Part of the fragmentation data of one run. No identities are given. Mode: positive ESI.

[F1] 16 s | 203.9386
* 102.080 ... 4
* 112.112 ... 20
* 129.139 ... 21
* 185.928 ... 39
* 203.939 ... 100

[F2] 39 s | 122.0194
* 55.935 ... 1
* 60.987 ... 3
* 61.928 ... 1
* 62.929 ... 4
* 72.938 ... 14
* 78.997 ... 6
* 80.930 ... 2
* 80.945 ... 2
* 84.960 ... 4
* 90.948 ... 4
* 97.008 ... 19
* 99.004 ... 3
* 99.948 ... 1
* 103.943 ... 1
* 104.009 ... 4
* 116.966 ... 4
* 120.024 ... 1
* 122.019 ... 100

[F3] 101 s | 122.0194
* 60.987 ... 1
* 62.929 ... 3
* 72.938 ... 8
* 78.997 ... 5
* 80.945 ... 1
* 80.993 ... 1
* 84.960 ... 4
* 90.948 ... 1
* 97.008 ... 20
* 98.956 ... 1
* 99.004 ... 5
* 99.009 ... 1
* 99.948 ... 1
* 104.009 ... 3
* 107.073 ... 1
* 116.966 ... 2
* 120.024 ... 1
* 122.019 ... 100

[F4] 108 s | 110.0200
* 67.055 ... 3
* 69.934 ... 15
* 70.942 ... 3
* 72.937 ... 4
* 77.999 ... 14
* 79.054 ... 2
* 81.070 ... 3
* 87.004 ... 100
* 88.004 ... 8
* 96.009 ... 4
* 97.009 ... 4

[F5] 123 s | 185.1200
* 56.965 ... 4
* 71.097 ... 3
* 84.960 ... 33
* 86.955 ... 3
* 95.016 ... 4
* 102.954 ... 4
* 114.956 ... 3
* 115.964 ... 6
* 117.959 ... 15
* 120.965 ... 100
* 143.981 ... 26
* 152.955 ... 13
* 162.908 ... 4
* 163.115 ... 14
* 174.901 ... 5
* 175.972 ... 4

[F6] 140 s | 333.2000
* 56.911 ... 6
* 58.066 ... 6
* 59.954 ... 6
* 73.981 ... 6
* 91.054 ... 16
* 228.878 ... 9
* 233.779 ... 7
* 268.873 ... 14
* 286.885 ... 13
* 291.867 ... 13
* 309.877 ... 10
* 333.204 ... 100

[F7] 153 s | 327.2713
* 53.000 ... 4
* 67.055 ... 4
* 77.006 ... 25
* 81.070 ... 4
* 83.085 ... 5
* 95.016 ... 100
* 97.102 ... 4
* 181.086 ... 4
* 234.901 ... 7
* 235.896 ... 23
* 261.893 ... 5
* 262.895 ... 17
* 263.891 ... 37
* 280.844 ... 5
* 294.281 ... 4
* 310.310 ... 9
* 327.272 ... 23

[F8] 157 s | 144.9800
* 62.930 ... 20
* 103.956 ... 11
* 121.966 ... 100
* 144.982 ... 3

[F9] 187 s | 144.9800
* 62.930 ... 16
* 103.956 ... 11
* 120.965 ... 3
* 121.966 ... 100
* 122.964 ... 2
* 144.982 ... 3

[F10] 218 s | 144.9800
* 62.929 ... 18
* 103.956 ... 12
* 121.966 ... 100

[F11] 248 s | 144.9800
* 62.930 ... 17
* 103.956 ... 12
* 121.966 ... 100
* 144.982 ... 3

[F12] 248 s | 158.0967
* 102.091 ... 8
* 102.920 ... 7
* 117.960 ... 24
* 140.059 ... 6
* 147.064 ... 7
* 158.097 ... 100

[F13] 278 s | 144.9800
* 62.930 ... 18
* 103.956 ... 10
* 121.966 ... 100
* 144.982 ... 3

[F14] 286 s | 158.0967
* 70.907 ... 4
* 90.977 ... 19
* 115.964 ... 5
* 117.960 ... 6
* 151.134 ... 4
* 158.097 ... 100

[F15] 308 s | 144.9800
* 62.930 ... 20
* 103.956 ... 11
* 121.966 ... 100
* 144.982 ... 3

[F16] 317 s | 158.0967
* 52.924 ... 4
* 71.914 ... 5
* 79.020 ... 5
* 90.977 ... 34
* 117.959 ... 11
* 158.097 ... 100

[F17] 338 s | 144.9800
* 62.930 ... 19
* 103.956 ... 12
* 121.966 ... 100
* 144.982 ... 3

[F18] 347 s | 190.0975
* 66.034 ... 5
* 73.029 ... 4
* 84.045 ... 6
* 107.060 ... 25
* 125.071 ... 17
* 148.087 ... 22
* 149.071 ... 5
* 149.083 ... 5
* 162.103 ... 5
* 172.087 ... 21
* 190.096 ... 100

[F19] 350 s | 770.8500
* 75.933 ... 4
* 90.977 ... 56
* 158.964 ... 53
* 170.108 ... 4
* 226.952 ... 100
* 362.928 ... 18
* 547.848 ... 5

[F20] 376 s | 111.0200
* 55.935 ... 4
* 69.934 ... 14
* 70.942 ... 31
* 70.958 ... 31
* 71.930 ... 2
* 72.937 ... 4
* 77.999 ... 17
* 87.004 ... 100
* 88.004 ... 47
* 88.952 ... 12
* 88.968 ... 10
* 89.002 ... 8
* 90.948 ... 4
* 96.009 ... 7
* 97.010 ... 20
* 98.007 ... 5

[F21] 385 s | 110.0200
* 68.963 ... 4
* 69.934 ... 10
* 70.942 ... 2
* 72.937 ... 4
* 74.998 ... 2
* 77.999 ... 17
* 87.004 ... 100
* 88.004 ... 10
* 90.948 ... 3
* 96.009 ... 8
* 97.010 ... 3

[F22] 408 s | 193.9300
* 53.039 ... 3
* 58.066 ... 26
* 76.909 ... 3
* 88.945 ... 3
* 111.969 ... 7
* 124.833 ... 3
* 129.979 ... 7
* 135.044 ... 100
* 148.977 ... 4
* 170.915 ... 18
* 188.925 ... 38
* 193.930 ... 30

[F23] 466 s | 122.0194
* 55.935 ... 2
* 60.987 ... 4
* 62.930 ... 6
* 72.938 ... 19
* 78.997 ... 5
* 80.930 ... 1
* 80.945 ... 1
* 84.960 ... 2
* 90.948 ... 8
* 97.008 ... 23
* 99.003 ... 4
* 99.948 ... 1
* 104.009 ... 4
* 108.958 ... 1
* 113.964 ... 3
* 116.966 ... 4
* 120.024 ... 1
* 122.019 ... 100

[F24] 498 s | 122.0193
* 60.987 ... 2
* 62.929 ... 4
* 72.938 ... 9
* 78.997 ... 7
* 80.930 ... 1
* 80.945 ... 1
* 80.993 ... 1
* 84.960 ... 5
* 90.948 ... 5
* 97.008 ... 22
* 99.003 ... 5
* 99.948 ... 1
* 102.970 ... 1
* 104.009 ... 3
* 107.073 ... 1
* 113.964 ... 1
* 116.966 ... 3
* 122.019 ... 100

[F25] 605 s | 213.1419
* 87.987 ... 1
* 113.017 ... 1
* 129.048 ... 27
* 130.933 ... 1
* 131.027 ... 6
* 145.043 ... 40
* 147.022 ... 3
* 149.941 ... 2
* 179.100 ... 8
* 195.131 ... 24
* 196.134 ... 2
* 197.111 ... 9
* 198.112 ... 1
* 208.884 ... 1
* 213.142 ... 100

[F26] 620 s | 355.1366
* 50.956 ... 3
* 72.938 ... 6
* 77.006 ... 5
* 79.021 ... 4
* 113.964 ... 41
* 131.974 ... 5
* 151.179 ... 4
* 153.170 ... 5
* 188.051 ... 5
* 198.117 ... 5
* 218.870 ... 7
* 308.809 ... 6
* 355.137 ... 100

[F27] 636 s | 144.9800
* 62.930 ... 20
* 103.956 ... 11
* 121.966 ... 100
* 144.982 ... 4

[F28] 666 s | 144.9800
* 62.929 ... 20
* 103.956 ... 11
* 120.965 ... 2
* 121.966 ... 100
* 144.982 ... 3

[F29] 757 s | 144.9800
* 62.929 ... 19
* 103.956 ... 11
* 121.966 ... 100
* 144.982 ... 4

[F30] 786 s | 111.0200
* 64.083 ... 14
* 70.065 ... 100
* 74.873 ... 12
* 79.881 ... 13
* 87.004 ... 18
* 88.004 ... 25

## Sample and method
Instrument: Q Exactive
Run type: blank
Method: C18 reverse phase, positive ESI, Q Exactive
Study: ABX 3D Mouse Plates 17-21
Accession: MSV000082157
